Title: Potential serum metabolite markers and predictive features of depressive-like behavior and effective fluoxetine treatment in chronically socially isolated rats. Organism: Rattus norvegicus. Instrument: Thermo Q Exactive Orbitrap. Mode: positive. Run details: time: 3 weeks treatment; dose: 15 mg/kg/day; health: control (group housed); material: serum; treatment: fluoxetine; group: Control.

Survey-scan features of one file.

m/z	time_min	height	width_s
141.9580	12.46	9.9e4	16
153.0107	12.46	5.6e4	26
186.9808	12.46	5.6e4	17
226.0117	12.46	5.5e4	30
83.0403	12.46	5.3e4	13
103.9551	12.46	5.0e4	113
198.0040	12.46	4.2e4	73
155.9736	12.46	4.2e4	225
353.0921	12.46	4.1e4	20
216.9223	12.46	3.8e4	17
240.1008	12.46	3.7e4	17
294.9383	12.46	3.6e4	13
368.4240	12.46	3.6e4	53
144.0476	12.46	2.8e4	23
195.0052	12.46	2.7e4	20
242.1023	12.46	2.3e4	20
148.0425	12.52	3.6e5	13
164.0916	12.52	3.6e5	13
270.9771	12.52	4.4e4	17
362.9255	12.52	3.4e4	17
107.9667	12.52	3.0e4	26
146.0599	12.52	2.8e4	120
273.1073	12.52	2.7e4	23
309.1286	12.57	3.8e5	33
70.0651	12.57	2.9e5	13
212.1002	12.57	1.7e5	13
273.0816	12.57	6.0e4	17
291.1179	12.57	4.6e4	33
784.5802	12.57	2.8e4	93
122.0598	12.57	2.7e4	225
199.1074	12.57	2.2e4	30
129.1021	12.63	1.2e6	13
88.0755	12.63	8.3e5	46
113.1072	12.63	7.4e5	17
74.0600	12.63	6.4e5	37
402.1255	12.63	5.2e5	17
60.0558	12.63	5.1e5	43
227.0634	12.63	4.1e5	10
249.0452	12.63	2.6e5	10
302.2067	12.63	1.8e5	36
860.4705	12.63	1.4e5	17
124.0887	12.63	1.1e5	26
406.1326	12.63	1.1e5	17
83.0515	12.63	1.0e5	20
110.0599	12.63	7.3e4	53
380.2551	12.63	7.2e4	90
238.1114	12.63	5.9e4	90
310.0560	12.63	4.4e4	33
230.1136	12.63	3.9e4	23
201.0731	12.63	2.2e4	66
92.0368	12.63	2.1e4	83
118.1225	12.63	2.0e4	30
196.1258	12.63	2.0e4	83
174.1123	12.63	1.8e4	17
84.0806	12.68	6.0e5	20
188.0551	12.68	3.3e5	13
82.0480	12.68	3.3e5	277
177.0867	12.68	1.5e5	17
142.0497	12.68	1.5e5	16
126.0548	12.68	6.6e4	185
156.0419	12.68	4.2e4	76
109.0714	12.68	2.9e4	120
256.1750	12.68	2.6e4	56
156.0765	12.68	1.9e4	17
70.0651	12.74	1.6e6	10
214.0584	12.74	1.1e6	13
220.0664	12.74	1.0e6	16
177.1002	12.74	8.2e5	13
115.0864	12.74	7.5e5	13
200.1026	12.74	7.3e5	13
114.0548	12.74	6.6e5	13
133.0970	12.74	4.2e5	13
160.0735	12.74	3.7e5	13
141.0656	12.74	3.6e5	13
395.1616	12.74	2.8e5	13
271.0482	12.74	2.7e5	13
130.0973	12.74	1.9e5	13
181.0582	12.74	1.9e5	13
153.0631	12.74	1.7e5	13
155.0791	12.74	7.0e4	10
99.0551	12.74	5.6e4	453
236.0403	12.74	4.2e4	13
760.5788	12.74	3.4e4	103
230.2110	12.74	3.3e4	43
288.1911	12.74	3.3e4	23
68.0495	12.74	3.2e4	90
152.9946	12.74	2.5e4	33
566.3204	12.74	2.5e4	23
95.0563	12.74	2.3e4	23
91.0522	12.74	2.0e4	26
76.0393	12.79	7.1e5	30
83.0577	12.79	5.3e5	53
122.0810	12.79	4.5e5	13
114.0661	12.85	6.9e5	26
286.1391	12.85	2.3e5	13
288.0741	12.85	2.2e5	36
228.1703	12.85	2.0e5	13
270.0636	12.85	1.8e5	30
191.0659	12.85	1.2e5	10
76.0757	12.85	7.9e4	274
288.0537	12.85	7.0e4	16
252.1072	12.85	6.6e4	13
356.0408	12.85	3.6e4	20
167.0449	12.85	3.4e4	166
60.0558	12.90	4.6e5	199
401.1733	12.90	4.3e5	13
72.0808	12.90	4.2e5	73
651.2436	12.90	4.8e4	20
238.0825	12.90	1.9e4	33
270.0999	12.96	7.2e5	10
266.1592	12.96	3.5e5	13
834.8878	12.96	2.8e5	23
89.0687	12.96	1.7e5	10
274.0915	12.96	6.1e4	23
250.0916	12.96	4.6e4	30
634.2175	12.96	4.1e4	16
454.1546	12.96	3.9e4	16
292.1020	12.96	3.5e4	43
320.1632	12.96	3.5e4	13
295.1129	12.96	2.7e4	33
111.0439	12.96	2.0e4	20
121.0646	12.96	1.8e4	30
216.0629	13.01	1.5e6	13
403.2292	13.01	8.7e5	17
305.1449	13.01	6.4e5	13
238.0446	13.01	2.4e5	13
180.0864	13.01	2.0e5	17
268.1021	13.01	5.3e4	33
261.1076	13.01	4.8e4	20
259.0912	13.01	3.9e4	26
168.0652	13.01	3.5e4	103
140.0105	13.01	2.0e4	30
235.0921	13.07	9.4e5	13
298.1003	13.07	6.5e5	13
60.0446	13.07	2.2e5	37
522.2021	13.07	1.9e5	13
320.0822	13.07	1.7e5	13
138.1024	13.07	1.6e5	27
327.1269	13.07	8.8e4	13
259.1762	13.07	8.6e4	17
342.0640	13.07	7.8e4	17
527.1575	13.07	7.3e4	13
257.0738	13.07	4.6e4	13
240.1337	13.12	7.1e4	13
215.1025	13.12	6.1e4	13
244.0924	13.12	3.9e4	17
133.0607	13.18	2.2e5	13
180.0216	13.18	1.2e5	179
80.9479	13.18	4.9e4	47
220.0815	13.18	4.5e4	30
260.1235	13.18	3.3e4	17
191.0400	13.18	3.1e4	40
154.0585	13.18	2.3e4	53
144.9820	13.23	1.3e6	40
169.0970	13.23	7.1e5	30
84.0806	13.23	6.1e5	20
74.0600	13.23	5.3e5	27
141.1133	13.23	4.2e5	77
295.0953	13.23	2.9e5	13
134.0599	13.23	1.2e5	30
124.0887	13.23	1.2e5	77
83.0553	13.23	1.1e5	27
240.1055	13.23	6.5e4	235
647.8166	13.23	6.5e4	13
221.0766	13.23	5.4e4	20
270.9771	13.23	4.3e4	57
243.0957	13.23	3.2e4	46
189.0463	13.23	2.4e4	57
126.0184	13.23	2.4e4	100
381.2598	13.23	2.0e4	23
154.0860	13.23	2.0e4	20
203.2227	13.23	2.0e4	30
151.0614	13.23	1.9e4	50
120.0904	13.23	1.9e4	20
152.0704	13.29	6.3e5	30
76.0393	13.29	5.6e5	40
154.9899	13.29	4.2e5	549
139.9876	13.29	1.2e5	235
151.0864	13.29	7.6e4	33
124.0756	13.29	7.1e4	40
157.0057	13.29	6.7e4	87
338.1551	13.29	5.7e4	27
141.9832	13.29	4.4e4	50
216.9224	13.29	3.5e4	50
128.9506	13.29	3.0e4	123
232.1117	13.29	2.9e4	80
183.0097	13.29	2.9e4	192
137.9983	13.29	2.7e4	40
82.9448	13.29	1.9e4	54
247.0977	13.29	1.9e4	20
202.1072	13.29	1.9e4	33
105.0443	13.29	1.8e4	23
184.1443	13.34	6.0e5	13
277.0461	13.34	4.0e5	10
299.0279	13.40	1.9e5	13
667.2389	13.40	8.0e4	20
582.2923	13.46	1.2e6	20
88.0756	13.46	8.8e5	67
61.0398	13.46	6.2e5	90
120.0654	13.46	5.4e5	47
90.0912	13.46	4.9e5	132
668.3343	13.46	4.8e5	17
238.1545	13.46	4.8e5	13
698.3402	13.46	4.5e5	13
243.1447	13.46	2.9e5	17
246.0944	13.46	2.3e5	33
166.0861	13.46	2.0e5	77
224.1126	13.46	2.0e5	33
288.1911	13.46	2.0e5	20
262.1028	13.46	1.8e5	13
206.1020	13.46	1.1e5	27
302.1341	13.46	9.3e4	13
181.9880	13.46	8.8e4	123
149.0556	13.46	8.8e4	10
254.1495	13.46	7.0e4	20
241.0290	13.46	4.5e4	60
188.0916	13.46	2.8e4	53
96.0573	13.46	2.8e4	57
196.0037	13.46	2.7e4	87
406.3285	13.46	2.6e4	37
182.0090	13.46	2.5e4	27
181.0081	13.46	2.5e4	54
121.0840	13.46	2.3e4	13
254.0937	13.46	2.3e4	40
118.1225	13.46	1.9e4	37
82.0651	13.46	1.8e4	44
114.0661	13.51	7.3e5	27
266.1592	13.51	4.7e5	13
227.1386	13.51	3.0e5	13
70.0651	13.51	2.3e5	43
135.0026	13.51	1.2e5	64
250.1771	13.51	4.3e4	106
672.1946	13.51	3.9e4	17
290.0865	13.51	3.5e4	20
415.7210	13.51	2.9e4	13
780.5483	13.51	2.3e4	73
289.2115	13.57	1.4e5	13
643.8066	13.57	1.1e5	17
163.0711	13.57	7.5e4	10
782.5666	13.57	5.2e4	119
393.2968	13.57	4.5e4	57
189.0731	13.57	4.4e4	80
245.1602	13.57	4.0e4	13
180.0654	13.57	2.0e4	53
474.2551	13.62	9.2e4	20
219.0972	13.62	4.4e4	44
238.0891	13.62	4.2e4	57
726.8487	13.62	2.7e4	13
777.3743	13.68	1.0e6	13
788.3652	13.68	8.0e4	13
294.1221	13.68	5.8e4	17
246.1081	13.68	4.9e4	13
870.9065	13.68	3.1e4	20
107.9667	13.68	2.9e4	60
189.0869	13.68	2.6e4	33
274.1757	13.68	2.5e4	13
325.1602	13.68	2.1e4	17
98.0962	13.68	2.0e4	47
227.1750	13.73	9.5e4	17
182.0922	13.79	6.1e5	13
60.0446	13.79	2.3e5	20
305.1237	13.79	7.6e4	27
109.0758	13.79	5.4e4	20
136.0867	13.79	3.8e4	13
155.0813	13.79	3.1e4	202
112.0868	13.79	2.8e4	57
100.0790	13.79	2.0e4	57
123.0853	13.85	1.3e6	106
114.0660	13.85	6.6e5	27
130.1589	13.85	6.2e5	60
76.0392	13.85	3.8e5	23
191.1033	13.85	9.4e4	13
172.1521	13.85	4.6e4	215
119.0602	13.85	2.4e4	107
221.0919	13.85	2.4e4	80
128.0816	13.85	2.4e4	183
152.1068	13.85	2.3e4	212
187.1437	13.90	4.5e5	13
258.1359	13.90	1.1e5	13
83.0681	13.90	1.1e5	23
98.9838	13.90	9.8e4	20
253.2001	13.90	9.4e4	13
242.1022	13.90	3.1e4	50
113.9633	13.90	2.6e4	146
808.5807	13.90	2.3e4	93
170.1172	13.90	2.0e4	172
242.0750	13.90	1.8e4	50
90.0548	13.96	1.3e6	33
296.0651	13.96	1.2e6	17
221.0181	13.96	9.4e5	17
124.9994	13.96	6.4e5	13
794.2951	13.96	6.1e5	10
259.1071	13.96	6.0e5	13
64.5263	13.96	4.6e5	17
502.2877	13.96	4.1e5	13
348.0784	13.96	3.8e5	17
605.1811	13.96	3.6e5	17
60.0446	13.96	2.6e5	17
67.0417	13.96	2.5e5	13
358.1122	13.96	2.3e5	13
140.0105	13.96	2.2e5	13
553.1672	13.96	2.1e5	10
358.0340	13.96	1.0e5	17
443.5872	13.96	1.0e5	17
60.0810	13.96	9.1e4	23
284.1057	13.96	8.2e4	17
83.0388	13.96	7.0e4	13
70.0217	13.96	6.9e4	17
83.0803	13.96	6.3e4	13
595.1515	13.96	6.1e4	17
238.0863	13.96	5.9e4	265
443.6042	13.96	5.7e4	17
131.0812	13.96	5.7e4	17
169.9770	13.96	5.3e4	103
416.0653	13.96	5.3e4	17
105.0441	13.96	3.7e4	23
77.0912	13.96	3.3e4	120
83.0427	13.96	3.1e4	27
154.0496	13.96	2.9e4	156
83.0757	13.96	2.8e4	23
123.0914	13.96	2.8e4	60
73.0841	13.96	2.7e4	209
132.0806	13.96	2.6e4	156
85.0759	13.96	2.6e4	212
178.9905	13.96	2.6e4	40
83.0750	13.96	2.5e4	33
222.0679	13.96	1.8e4	33
84.0806	14.01	7.6e5	37
258.0986	14.01	7.5e5	13
108.0680	14.01	2.9e5	152
213.1594	14.01	2.6e5	13
224.0113	14.01	2.3e5	97
166.0261	14.01	2.1e5	17
102.0660	14.01	1.7e5	126
317.1578	14.01	1.6e5	17
258.1320	14.01	1.5e5	20
280.0788	14.01	1.1e5	17
196.0164	14.01	1.0e5	235
786.5988	14.01	6.9e4	110
392.1045	14.01	6.5e4	17
141.1020	14.01	5.8e4	17
157.0605	14.01	4.7e4	103
380.0162	14.01	4.1e4	17
622.1699	14.01	3.5e4	17
152.9946	14.01	3.1e4	176
390.0887	14.01	2.8e4	20
238.0270	14.01	2.6e4	27
150.0911	14.01	2.3e4	23
159.1207	14.01	2.2e4	27
139.1228	14.01	2.1e4	87
105.0448	14.01	2.0e4	30
165.1119	14.01	1.9e4	53
224.1390	14.07	8.9e4	13
234.1079	14.07	5.8e4	23
338.0499	14.07	3.7e4	23
118.1225	14.07	2.2e4	20
154.0859	14.07	2.0e4	116
231.1699	14.12	9.4e5	20
128.1432	14.12	1.9e4	50
147.1126	14.18	4.7e4	27
253.1520	14.18	2.6e4	16
86.0234	14.18	2.2e4	119
161.1282	14.23	1.9e5	17
248.1388	14.23	1.9e5	13
244.1652	14.23	1.9e5	20
239.0692	14.23	1.8e5	10
254.1494	14.23	9.9e4	13
173.1283	14.23	8.2e4	23
713.8426	14.23	5.3e4	20
226.1547	14.23	4.2e4	13
270.9771	14.23	2.9e4	33
174.0815	14.23	2.2e4	96
92.0367	14.23	2.1e4	33
783.5692	14.23	1.9e4	96
546.3517	14.23	1.8e4	27
351.1577	14.29	3.1e4	17
82.9448	14.29	1.8e4	63
80.9479	14.34	4.7e4	47
239.1385	14.34	3.0e4	20
241.0289	14.34	2.3e4	40
61.0398	14.40	6.1e5	43
84.0573	14.40	4.4e5	13
83.0803	14.40	4.1e4	83
838.9761	14.40	3.9e4	13
107.9667	14.40	3.4e4	50
216.9224	14.40	2.2e4	40
184.1078	14.40	2.0e4	20
300.2012	14.40	1.9e4	30
201.9906	14.40	1.9e4	23
388.3410	14.40	1.9e4	20
309.1290	14.40	1.8e4	70
130.1588	14.46	5.9e5	23
133.1333	14.46	4.5e5	17
83.0579	14.46	3.9e5	60
120.0654	14.46	3.3e5	109
60.0446	14.46	2.5e5	23
251.1108	14.46	2.2e5	13
296.1266	14.46	1.4e5	10
273.0927	14.46	9.7e4	13
156.0718	14.46	2.6e4	27
